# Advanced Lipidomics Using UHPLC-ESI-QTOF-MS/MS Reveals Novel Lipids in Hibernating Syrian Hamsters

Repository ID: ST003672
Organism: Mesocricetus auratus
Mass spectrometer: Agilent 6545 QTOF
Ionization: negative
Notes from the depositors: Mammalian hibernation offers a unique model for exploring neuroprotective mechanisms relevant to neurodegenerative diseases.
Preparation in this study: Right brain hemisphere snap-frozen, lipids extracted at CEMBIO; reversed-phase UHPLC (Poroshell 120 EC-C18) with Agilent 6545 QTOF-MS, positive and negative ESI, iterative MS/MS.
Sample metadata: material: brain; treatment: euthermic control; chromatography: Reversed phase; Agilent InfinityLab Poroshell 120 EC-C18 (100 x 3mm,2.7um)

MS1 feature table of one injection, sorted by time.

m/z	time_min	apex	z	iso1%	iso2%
946.501	7.32	1.6e3	-	-	-
960.494	7.32	1.1e3	-	-	-
892.487	7.32	8.8e2	-	-	-
759.498	7.32	8.6e2	-	-	-
782.494	7.33	5.7e3	1	47	18
735.539	7.33	8.8e2	1	47	-
942.524	7.33	8.2e2	1	51	-
964.509	7.34	1.2e3	-	-	-
1046.511	7.34	7.6e2	-	-	-
511.349	7.35	3.4e3	1	38	-
914.468	7.35	9.1e2	-	-	-
784.572	7.36	8.0e2	-	-	-
868.554	7.36	7.7e2	-	-	-
623.490	7.37	1.1e3	-	-	-
693.485	7.37	8.8e2	1	52	-
534.488	7.37	5.0e3	1	45	9
758.577	7.37	2.6e3	1	47	-
495.441	7.37	7.9e2	-	-	-
1193.589	7.37	7.5e2	-	-	-
965.512	7.37	7.5e2	-	-	-
620.504	7.38	2.3e3	1	36	-
572.463	7.38	8.4e2	-	-	-
987.458	7.38	7.6e2	-	-	-
598.487	7.39	2.0e3	1	35	-
648.481	7.40	2.8e3	1	47	-
1110.584	7.40	2.5e3	1	74	21
110.007	7.40	1.4e3	-	-	-
905.452	7.40	1.4e3	1	49	-
840.530	7.40	1.1e3	1	56	-
468.413	7.40	8.3e2	-	-	-
470.300	7.40	7.5e2	-	-	-
622.486	7.41	2.6e3	-	-	-
801.468	7.41	1.1e3	-	-	-
698.556	7.41	7.5e2	-	-	-
285.181	7.42	2.4e3	-	-	-
570.465	7.42	2.1e3	1	47	-
860.542	7.42	2.1e3	-	-	-
1192.586	7.42	1.1e3	-	-	-
1572.896	7.42	1.1e3	1	88	44
770.513	7.44	1.6e3	1	51	-
383.315	7.44	1.1e3	-	-	-
855.535	7.44	9.1e2	-	-	-
668.524	7.47	1.2e3	1	69	-
845.545	7.47	7.5e2	-	-	-
744.496	7.47	1.0e3	1	55	-
951.601	7.48	1.4e3	1	71	-
792.565	7.49	5.4e3	1	23	-
954.565	7.49	4.2e3	1	51	18
869.599	7.49	2.8e3	1	51	16
879.535	7.49	1.4e3	-	-	-
831.437	7.49	9.5e2	1	45	-
1118.570	7.49	8.2e2	-	-	-
821.532	7.50	1.7e3	1	54	-
394.317	7.50	8.5e2	-	-	-
961.537	7.50	7.5e2	1	67	-
1036.567	7.51	2.0e3	1	58	21
794.534	7.51	1.1e3	-	-	-
727.452	7.51	8.7e2	-	-	-
875.531	7.51	7.7e2	-	-	-
793.534	7.51	7.7e2	-	-	-
1175.775	7.52	1.5e3	1	92	33
972.516	7.52	2.6e3	-	-	-
395.313	7.52	2.4e3	-	-	-
890.513	7.53	5.6e3	1	51	-
916.508	7.53	1.0e3	-	-	-
648.249	7.53	9.6e2	-	-	-
874.521	7.53	7.9e2	-	-	-
730.253	7.53	7.5e2	-	-	-
894.534	7.54	1.0e3	-	-	-
973.519	7.55	1.4e3	1	38	-
1054.518	7.55	1.1e3	-	-	-
111.004	7.56	2.5e3	-	-	-
892.515	7.56	9.7e2	-	-	-
719.501	7.57	4.8e3	-	-	-
399.269	7.57	2.2e3	-	-	-
972.593	7.57	2.6e3	-	-	-
784.548	7.57	1.3e3	1	51	-
1002.543	7.57	1.2e3	1	58	-
884.502	7.57	9.1e2	-	-	-
509.456	7.57	7.4e2	-	-	-
501.415	7.58	3.9e3	1	38	-
920.540	7.59	2.8e3	1	53	-
720.504	7.59	2.5e3	1	32	-
1009.519	7.59	1.5e3	-	-	-
638.264	7.59	1.2e3	-	-	-
421.297	7.59	1.2e3	-	-	-
720.269	7.59	8.0e2	-	-	-
869.507	7.59	7.8e2	-	-	-
973.595	7.60	1.6e3	1	44	-
1090.518	7.60	1.3e3	-	-	-
860.484	7.60	1.0e3	-	-	-
1054.595	7.60	1.0e3	1	69	-
866.490	7.60	9.9e2	1	47	-
698.286	7.61	1.1e3	-	-	-
223.020	7.61	9.8e2	-	-	-
952.507	7.61	9.3e2	1	52	-
823.547	7.61	8.7e2	1	69	-
1526.020	7.61	8.4e2	1	87	47
616.283	7.61	7.9e2	-	-	-
870.505	7.62	2.1e3	1	56	-
847.491	7.62	1.5e3	1	56	-
820.465	7.62	1.1e3	1	42	40
966.506	7.62	9.7e2	-	-	-
1548.002	7.62	9.6e2	1	81	-
1008.516	7.62	2.6e3	-	-	-
1034.509	7.62	8.8e2	1	45	-
495.419	7.62	8.4e2	-	-	-
809.548	7.63	1.6e3	-	-	-
1091.521	7.63	8.1e2	-	-	-
556.262	7.65	7.6e2	-	-	-
760.545	7.68	2.1e3	1	50	-
784.593	7.70	5.4e3	1	46	19
811.531	7.70	3.5e3	-	-	-
408.283	7.70	1.5e3	-	-	-
833.512	7.70	1.1e3	-	-	-
810.586	7.71	2.0e3	1	52	-
626.535	7.71	1.5e3	1	53	-
932.573	7.71	1.1e3	-	-	-
1169.589	7.71	9.2e2	1	38	-
777.467	7.72	1.5e3	1	48	-
881.452	7.72	1.4e3	1	55	-
724.572	7.72	1.4e3	1	56	-
867.575	7.72	1.3e3	1	44	-
393.317	7.72	9.1e2	-	-	-
294.178	7.72	8.1e2	-	-	-
1622.135	7.72	7.6e2	1	74	48
1086.583	7.73	3.2e3	1	60	-
948.573	7.73	1.5e3	1	50	-
944.559	7.73	1.3e3	1	54	-
1168.585	7.73	1.3e3	-	-	-
661.480	7.74	1.4e3	1	50	-
270.251	7.74	8.0e2	-	-	-
766.534	7.74	7.5e2	1	59	-
620.524	7.75	4.7e3	1	47	13
737.512	7.75	1.0e3	-	-	-
828.515	7.76	8.1e2	-	-	-
963.455	7.76	7.4e2	1	81	-
832.510	7.77	2.2e3	-	-	-
914.512	7.77	1.0e3	-	-	-
958.588	7.77	1.0e3	1	73	-
898.533	7.77	9.2e2	-	-	-
519.289	7.77	9.0e2	-	-	-
746.512	7.78	3.8e3	1	55	17
953.531	7.79	2.9e3	-	-	-
724.301	7.79	8.2e2	-	-	-
1034.531	7.80	2.2e3	-	-	-
897.523	7.80	8.2e2	-	-	-
910.518	7.80	7.7e2	1	71	-
614.536	7.80	7.6e2	-	-	-
763.596	7.81	1.1e3	1	49	-
664.280	7.82	1.1e3	1	34	-
642.299	7.82	7.6e2	-	-	-
1035.534	7.82	1.2e3	-	-	-
873.508	7.82	9.7e2	1	69	-
952.528	7.83	5.0e3	-	-	-
896.520	7.83	1.6e3	-	-	-
1116.533	7.83	1.0e3	1	58	-
887.563	7.86	1.1e3	1	56	-
761.512	7.87	6.1e3	-	-	-
582.509	7.89	1.1e3	1	34	-
869.595	7.89	1.0e3	-	-	-
948.593	7.92	5.0e3	1	58	21
225.160	7.92	3.7e3	-	-	-
382.376	7.92	2.6e3	-	-	-
814.538	7.92	2.3e3	1	50	-
1030.596	7.92	2.0e3	1	70	29
128.035	7.92	7.3e2	-	-	-
1112.598	7.92	1.0e3	-	-	-
1062.584	7.93	1.4e3	1	64	-
904.518	7.93	9.7e2	-	-	-
556.262	7.93	7.4e2	-	-	-
902.512	7.94	5.2e3	-	-	-
846.506	7.94	1.6e3	-	-	-
857.452	7.94	9.0e2	1	82	-
823.494	7.94	9.0e2	1	52	-
797.525	7.95	1.4e3	1	36	-
1066.519	7.95	1.2e3	1	54	-
242.176	7.95	1.1e3	-	-	-
1113.601	7.95	7.4e2	-	-	-
807.552	7.96	1.7e3	1	52	-
638.265	7.96	8.4e2	-	-	-
780.554	7.96	8.3e2	1	57	-
903.516	7.97	2.7e3	-	-	-
984.516	7.97	2.3e3	1	56	24
981.584	7.97	2.1e3	-	-	-
769.498	7.97	8.2e2	-	-	-
616.284	7.97	7.4e2	-	-	-
796.526	7.97	3.6e3	-	-	-
689.502	7.97	2.5e3	1	20	-
819.581	7.97	9.0e2	-	-	-
878.512	7.97	8.6e2	1	60	-
341.268	7.98	7.8e2	-	-	-
1148.520	7.98	7.4e2	-	-	-
775.598	8.00	1.2e3	1	49	-
760.593	8.00	1.0e3	1	50	-
468.281	8.02	3.1e3	-	-	-
876.586	8.05	5.4e3	1	59	27
916.579	8.05	1.1e3	1	55	-
265.007	8.08	7.4e2	-	-	-
984.604	8.09	8.1e2	1	51	-
778.559	8.10	2.5e3	1	51	-
121.029	8.10	1.3e3	-	-	-
157.122	8.10	9.0e2	-	-	-
863.595	8.11	9.8e2	-	-	-
942.587	8.11	7.4e2	1	60	-
142.019	8.12	8.5e2	-	-	-
471.333	8.13	1.7e3	-	-	-
1093.537	8.13	1.2e3	-	-	-
924.592	8.14	1.2e3	-	-	-
482.428	8.15	1.2e3	-	-	-
642.299	8.15	9.6e2	-	-	-
886.517	8.15	8.1e2	-	-	-
713.511	8.16	4.2e3	-	-	-
872.520	8.16	2.4e3	-	-	-
664.281	8.16	2.0e3	-	-	-
849.507	8.16	1.4e3	1	48	23
582.278	8.16	1.3e3	-	-	-
954.523	8.16	9.3e2	1	54	-
868.506	8.16	8.4e2	-	-	-
1174.536	8.16	8.0e2	-	-	-
848.577	8.16	7.6e2	-	-	-
842.590	8.17	4.4e3	-	-	-
519.285	8.17	1.2e3	-	-	-
1036.525	8.17	8.2e2	1	72	-
117.018	8.17	8.2e2	-	-	-
844.596	8.17	7.9e2	-	-	-
1092.533	8.17	2.1e3	-	-	-
667.514	8.17	1.3e3	1	51	-
758.541	8.17	1.2e3	-	-	-
1010.531	8.18	3.3e3	1	57	-
187.097	8.18	1.2e3	-	-	-
455.277	8.18	1.0e3	-	-	-
517.297	8.19	1.4e3	-	-	-
746.285	8.19	1.3e3	-	-	-
822.489	8.19	1.2e3	-	-	-
873.524	8.19	1.2e3	-	-	-
862.502	8.19	1.1e3	-	-	-
757.537	8.20	2.4e3	-	-	-
843.593	8.20	2.2e3	-	-	-
724.302	8.20	9.5e2	-	-	-
828.287	8.20	9.3e2	1	29	-
823.548	8.21	2.3e3	1	32	-
776.522	8.21	1.1e3	1	51	-
910.482	8.21	8.7e2	-	-	-
1012.536	8.21	7.7e2	-	-	-
653.493	8.22	1.2e3	1	41	-
761.540	8.22	2.3e3	1	51	-
481.425	8.23	2.6e3	-	-	-
608.525	8.25	2.3e3	-	-	-
611.500	8.27	8.5e2	1	47	-
511.016	8.27	2.0e3	-	-	-
102.974	8.27	8.7e2	-	-	-
352.998	8.27	8.1e2	-	-	-
119.923	8.28	2.0e3	-	-	-
609.528	8.28	1.1e3	-	-	-
427.017	8.28	7.9e2	-	-	-
469.026	8.29	1.9e3	-	-	-
156.942	8.29	1.2e3	-	-	-
345.014	8.29	8.0e2	-	-	-
521.274	8.30	1.6e3	-	-	-
837.548	8.31	3.4e3	1	57	-
347.010	8.31	2.4e3	-	-	-
1006.008	8.32	1.3e3	-	-	-
143.991	8.32	1.0e3	-	-	-
847.555	8.32	1.9e3	1	56	-
149.978	8.32	1.8e3	-	-	-
183.004	8.32	1.0e3	-	-	-
387.025	8.33	2.8e3	-	-	-
429.013	8.33	1.2e3	-	-	-
116.972	8.33	9.3e2	-	-	-
887.569	8.34	2.0e3	1	55	25
854.590	8.34	2.0e3	1	33	-
593.019	8.34	1.5e3	-	-	-
439.320	8.34	8.5e2	-	-	-
182.970	8.35	1.0e3	-	-	-
305.022	8.36	1.9e3	-	-	-
147.004	8.36	1.5e3	-	-	-
228.938	8.36	1.2e3	-	-	-
146.967	8.36	1.1e3	-	-	-
170.832	8.36	1.0e3	-	-	-
968.584	8.37	1.2e3	1	57	-
675.021	8.37	8.9e2	-	-	-
878.602	8.39	4.7e3	1	49	21
913.579	8.39	1.2e3	1	54	27
742.528	8.39	9.4e2	-	-	-
206.936	8.39	7.4e2	-	-	-
822.526	8.40	1.4e3	1	56	-
789.527	8.40	9.4e2	-	-	-
509.374	8.41	1.0e3	-	-	-
120.039	8.42	1.1e3	-	-	-
860.591	8.42	2.8e3	1	53	23
904.527	8.42	7.4e2	-	-	-
768.554	8.43	1.5e3	1	60	-
942.005	8.44	8.6e2	-	-	-
600.288	8.45	1.5e3	-	-	-
936.513	8.45	1.1e3	-	-	-
968.605	8.45	1.1e3	1	50	-
792.551	8.45	1.1e3	1	49	-
804.470	8.45	1.1e3	-	-	-
950.510	8.45	1.0e3	-	-	-
850.496	8.45	8.3e2	-	-	-
831.497	8.46	1.9e3	-	-	-
892.472	8.46	1.0e3	1	54	-
812.543	8.47	1.5e3	-	-	-
704.273	8.47	1.3e3	-	-	-
786.275	8.47	8.8e2	1	42	-
842.590	8.47	4.1e3	1	50	17
992.521	8.47	3.9e3	1	57	-
790.535	8.47	2.0e3	-	-	-
948.593	8.47	1.3e3	-	-	-
924.593	8.47	1.2e3	1	59	-
844.489	8.47	1.2e3	1	56	-
1494.029	8.47	1.1e3	1	87	44
518.294	8.47	1.0e3	-	-	-
1156.525	8.47	8.9e2	1	64	-
763.513	8.47	7.5e2	-	-	-
1032.513	8.47	7.5e2	-	-	-
622.270	8.48	2.4e3	-	-	-
813.548	8.48	1.5e3	-	-	-
855.514	8.48	1.5e3	-	-	-
868.507	8.48	1.1e3	1	56	-
297.279	8.48	1.0e3	-	-	-
1516.012	8.48	9.4e2	1	112	59
540.268	8.49	1.6e3	-	-	-
764.294	8.49	1.1e3	1	40	-
396.315	8.49	7.7e2	-	-	-
805.474	8.49	7.4e2	1	72	-
1074.523	8.50	2.4e3	1	70	-
682.291	8.50	1.4e3	-	-	-
791.537	8.50	1.0e3	-	-	-
994.526	8.50	8.4e2	-	-	-
853.513	8.50	8.1e2	-	-	-
866.590	8.51	4.3e3	1	59	21
776.523	8.51	3.8e3	1	45	-
787.555	8.52	3.6e3	1	50	18
113.023	8.53	7.3e2	-	-	-
158.938	8.54	9.8e2	-	-	-
675.021	8.54	8.4e2	-	-	-
858.524	8.55	2.4e3	1	46	25
482.298	8.55	9.6e2	-	-	-
470.277	8.56	3.4e3	-	-	-
836.543	8.57	5.1e3	-	-	-
176.948	8.57	1.1e3	-	-	-
945.567	8.59	1.3e3	1	64	28
120.923	8.60	7.8e2	-	-	-
752.523	8.60	7.5e2	1	44	-
940.528	8.61	1.0e3	1	64	-
127.075	8.61	9.8e2	-	-	-
890.601	8.62	5.9e3	1	59	31
115.920	8.62	1.6e3	-	-	-
776.580	8.63	1.2e3	-	-	-
854.588	8.65	2.2e3	-	-	-
443.259	8.65	1.1e3	-	-	-
626.303	8.66	1.3e3	-	-	-
1182.540	8.66	8.1e2	-	-	-
879.528	8.66	7.7e2	-	-	-
730.288	8.67	1.1e3	-	-	-
101.933	8.67	2.4e3	-	-	-
1101.542	8.67	1.3e3	-	-	-
855.591	8.67	1.2e3	-	-	-
962.528	8.67	1.1e3	-	-	-
830.488	8.67	1.1e3	-	-	-
1546.062	8.67	8.0e2	-	-	-
468.281	8.68	4.0e3	-	-	-
672.496	8.68	1.8e3	1	40	-
715.972	8.68	1.7e3	-	-	-
708.307	8.68	1.3e3	1	36	-
889.580	8.68	1.0e3	-	-	-
918.487	8.68	8.9e2	-	-	-
1019.540	8.69	2.3e3	1	39	-
857.515	8.69	1.8e3	-	-	-
566.283	8.69	1.4e3	1	31	-
790.309	8.69	1.0e3	-	-	-
102.931	8.69	9.6e2	-	-	-
1044.530	8.69	8.8e2	1	59	-
812.290	8.69	7.7e2	-	-	-
1224.529	8.69	7.6e2	-	-	-
880.525	8.70	2.4e3	-	-	-
1100.538	8.70	2.2e3	-	-	-
648.285	8.70	1.9e3	1	34	-
894.522	8.70	1.3e3	1	43	-
870.506	8.70	1.0e3	-	-	-
1547.063	8.70	7.8e2	1	56	-
1020.773	8.71	1.2e3	1	70	28
312.171	8.71	1.2e3	-	-	-
822.514	8.71	1.1e3	-	-	-
681.530	8.71	1.1e3	-	-	-
902.565	8.72	4.2e3	1	68	-
1018.536	8.72	3.9e3	-	-	-
809.595	8.72	3.4e3	-	-	-
862.517	8.72	1.1e3	-	-	-
870.643	8.72	9.3e2	1	60	-
876.515	8.72	9.3e2	-	-	-
1068.774	8.72	8.5e2	1	63	-
827.601	8.72	3.3e3	-	-	-
874.534	8.72	3.0e3	1	51	29
1516.116	8.72	1.6e3	1	107	61
906.589	8.72	1.4e3	1	55	-
816.548	8.72	1.3e3	1	59	-
824.509	8.72	1.2e3	1	46	-
